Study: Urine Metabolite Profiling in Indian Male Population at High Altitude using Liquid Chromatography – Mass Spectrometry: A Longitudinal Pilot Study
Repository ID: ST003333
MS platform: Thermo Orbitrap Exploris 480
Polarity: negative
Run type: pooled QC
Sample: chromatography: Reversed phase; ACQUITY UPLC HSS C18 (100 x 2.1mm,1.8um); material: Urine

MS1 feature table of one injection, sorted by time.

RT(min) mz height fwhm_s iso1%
4.62 373.076 8.2e6 5 -
4.62 279.098 6.8e6 7 -
4.62 182.028 6.4e6 6 -
4.62 160.040 6.2e6 5 -
4.62 332.044 3.9e6 4 -
4.62 335.134 3.3e6 5 -
4.64 222.077 1.9e7 5 13
4.64 459.143 1.8e7 5 -
4.64 547.159 1.7e7 5 25
4.64 391.026 1.6e7 6 15
4.64 229.119 8.8e6 5 -
4.64 277.038 8.2e6 8 -
4.64 383.097 6.2e6 4 -
4.64 278.070 5.5e6 5 -
4.64 345.082 4.8e6 6 -
4.64 557.095 4.6e6 4 -
4.64 517.148 4.6e6 4 -
4.65 253.119 1.0e7 4 -
4.65 109.029 9.5e6 7 -
4.65 385.113 8.9e6 4 -
4.65 291.098 6.0e6 4 -
4.65 194.082 5.2e6 5 -
4.65 330.166 4.6e6 4 -
4.65 518.114 4.4e6 4 -
4.65 259.129 4.1e6 5 -
4.65 347.170 3.4e6 4 -
4.65 703.117 2.8e6 6 -
4.67 231.087 1.1e7 6 -
4.67 234.080 9.6e6 8 -
4.67 529.118 8.5e6 6 25
4.67 366.082 4.6e6 3 -
4.67 343.066 3.9e6 5 -
4.67 318.064 3.0e6 5 -
4.67 241.107 3.0e6 5 -
4.67 197.807 2.9e6 7 -
4.69 228.033 1.5e7 6 10
4.69 303.017 1.1e7 5 -
4.69 415.160 4.3e6 4 -
4.69 436.145 3.4e6 5 -
4.69 216.087 3.1e6 7 -
4.70 335.097 1.3e7 6 15
4.70 510.073 9.8e6 6 19
4.70 225.076 7.7e6 5 -
4.70 688.136 5.5e6 5 -
4.70 389.108 5.4e6 6 -
4.70 624.195 5.2e6 6 30
4.70 329.080 5.1e6 5 -
4.70 324.022 3.8e6 4 -
4.70 444.039 3.6e6 5 -
4.72 256.118 1.3e7 4 13
4.72 228.087 1.2e7 6 13
4.72 497.125 1.1e7 5 18
4.72 129.055 9.8e6 7 -
4.72 217.017 8.4e6 5 -
4.72 519.107 6.4e6 5 23
4.72 249.059 5.5e6 6 -
4.72 209.067 4.2e6 4 -
4.72 650.210 4.2e6 4 -
4.72 304.085 2.7e6 13 -
4.72 573.089 2.5e6 4 -
4.74 519.073 1.1e7 5 30
4.74 244.975 5.2e6 6 -
4.74 340.071 5.0e6 4 -
4.74 346.026 3.3e6 7 -
4.74 327.071 3.1e6 6 -
4.74 606.148 3.0e6 5 -
4.74 587.153 3.0e6 4 -
4.75 189.076 1.5e7 3 16
4.75 245.012 8.8e6 7 16
4.75 586.122 8.7e6 4 28
4.75 248.052 5.2e6 4 -
4.75 403.196 4.9e6 9 -
4.75 302.033 4.2e6 9 -
4.75 487.101 3.3e6 6 -
4.75 507.110 3.0e6 4 -
4.75 740.272 2.7e6 4 -
4.75 626.211 2.6e6 5 53
4.77 337.056 1.4e7 5 18
4.77 285.061 1.0e7 5 -
4.77 242.996 9.6e6 5 -
4.77 391.123 7.0e6 7 -
4.77 718.146 6.6e6 5 35
4.77 366.122 4.3e6 5 -
4.78 137.024 9.6e6 7 -
4.78 115.040 7.8e6 6 -
4.78 415.123 7.3e6 6 22
4.78 568.169 6.0e6 4 -
4.78 355.102 5.7e6 6 -
4.78 461.176 4.4e6 5 -
4.78 203.092 4.4e6 8 -
4.78 237.007 3.8e6 7 -
4.78 389.144 3.4e6 5 -
4.78 334.096 2.9e6 4 -
4.80 363.107 1.8e7 4 -
4.80 261.087 1.7e7 5 -
4.80 279.098 1.6e7 5 12
4.80 215.997 1.1e7 5 -
4.80 395.028 9.8e6 5 16
4.80 493.101 6.7e6 4 -
4.80 401.108 6.0e6 5 -
4.80 275.022 5.7e6 6 -
4.80 157.087 5.5e6 7 -
4.80 313.056 3.9e6 8 -
4.80 239.103 3.9e6 4 -
4.80 227.055 3.7e6 6 -
4.80 577.217 3.5e6 4 -
4.80 220.083 3.5e6 4 -
4.80 318.108 3.4e6 4 -
4.80 307.103 3.3e6 5 -
4.80 197.045 3.2e6 7 -
4.80 333.155 3.2e6 5 -
4.80 399.078 3.2e6 5 -
4.80 417.070 2.8e6 4 -
4.80 280.082 2.6e6 4 -
4.82 502.149 1.9e7 4 -
4.82 272.023 1.7e7 4 -
4.82 292.085 1.6e7 6 13
4.82 648.260 1.0e7 4 32
4.82 296.062 9.8e6 7 16
4.82 145.050 8.6e6 5 -
4.82 213.076 8.1e6 16 14
4.82 560.154 7.3e6 4 -
4.82 581.117 4.6e6 5 -
4.82 323.043 3.2e6 4 -
4.82 394.124 2.7e6 7 -
4.83 439.134 7.1e6 6 -
4.83 364.127 5.1e6 4 -
4.83 233.102 4.8e6 5 -
4.83 201.076 4.2e6 7 -
4.83 151.040 4.2e6 7 -
4.83 559.170 4.0e6 4 -
4.83 415.160 4.0e6 5 -
4.83 214.108 3.7e6 6 -
4.83 127.076 3.2e6 5 -
4.85 548.154 1.7e7 5 -
4.85 389.108 1.3e7 5 24
4.85 217.108 8.8e6 21 13
4.85 171.066 8.5e6 7 -
4.85 346.059 6.5e6 4 -
4.85 254.103 5.8e6 4 -
4.87 139.040 1.3e7 5 -
4.87 182.045 1.2e7 5 -
4.87 451.146 5.1e6 5 -
4.87 546.091 4.6e6 4 -
4.87 275.113 4.2e6 11 -
4.87 576.174 3.9e6 4 -
4.87 161.081 3.7e6 6 -
4.87 372.092 3.1e6 4 -
4.87 300.072 2.8e6 5 -
4.87 229.119 2.5e6 5 -
4.88 291.017 1.9e7 5 11
4.88 273.145 1.4e7 4 -
4.88 212.002 8.4e6 6 -
4.88 219.996 7.8e6 7 -
4.88 124.016 4.3e6 6 -
4.88 303.061 4.0e6 4 -
4.90 558.124 1.7e7 4 27
4.90 597.222 1.6e7 4 28
4.90 573.084 1.6e7 4 25
4.90 138.056 1.4e7 5 -
4.90 631.129 1.1e7 4 -
4.90 341.087 9.0e6 6 20
4.90 540.074 8.8e6 5 -
4.90 673.140 7.7e6 4 -
4.90 280.085 7.0e6 5 -
4.90 653.164 6.8e6 4 -
4.90 638.164 6.7e6 4 -
4.90 243.123 6.7e6 7 -
4.90 655.234 5.9e6 4 -
4.90 603.094 4.9e6 5 -
4.90 303.017 4.2e6 7 -
4.90 585.124 3.3e6 4 -
4.90 365.144 3.3e6 6 -
4.90 216.123 3.0e6 5 -
4.90 673.227 2.8e6 5 -
4.92 485.068 1.9e7 6 20
4.92 415.123 1.2e7 5 22
4.92 199.097 8.8e6 16 -
4.92 409.037 8.7e6 6 -
4.92 221.012 5.1e6 15 -
4.92 288.054 5.1e6 6 -
4.92 561.084 4.3e6 4 -
4.92 645.195 3.9e6 5 -
4.92 689.221 3.3e6 4 -
4.92 509.093 3.0e6 4 -
4.92 687.206 2.7e6 6 -
4.92 543.073 2.6e6 4 -
4.93 211.061 2.0e7 5 -
4.93 113.061 1.7e7 6 -
4.93 325.035 1.2e7 5 -
4.93 307.093 5.7e6 5 -
4.93 162.023 5.6e6 9 -
4.93 713.221 5.0e6 5 28
4.93 134.060 4.6e6 9 -
4.93 657.262 4.2e6 4 -
4.93 321.118 3.7e6 4 -
4.95 240.051 1.9e7 5 -
4.95 324.072 1.2e7 5 -
4.95 189.113 1.1e7 4 -
4.95 439.134 1.0e7 5 24
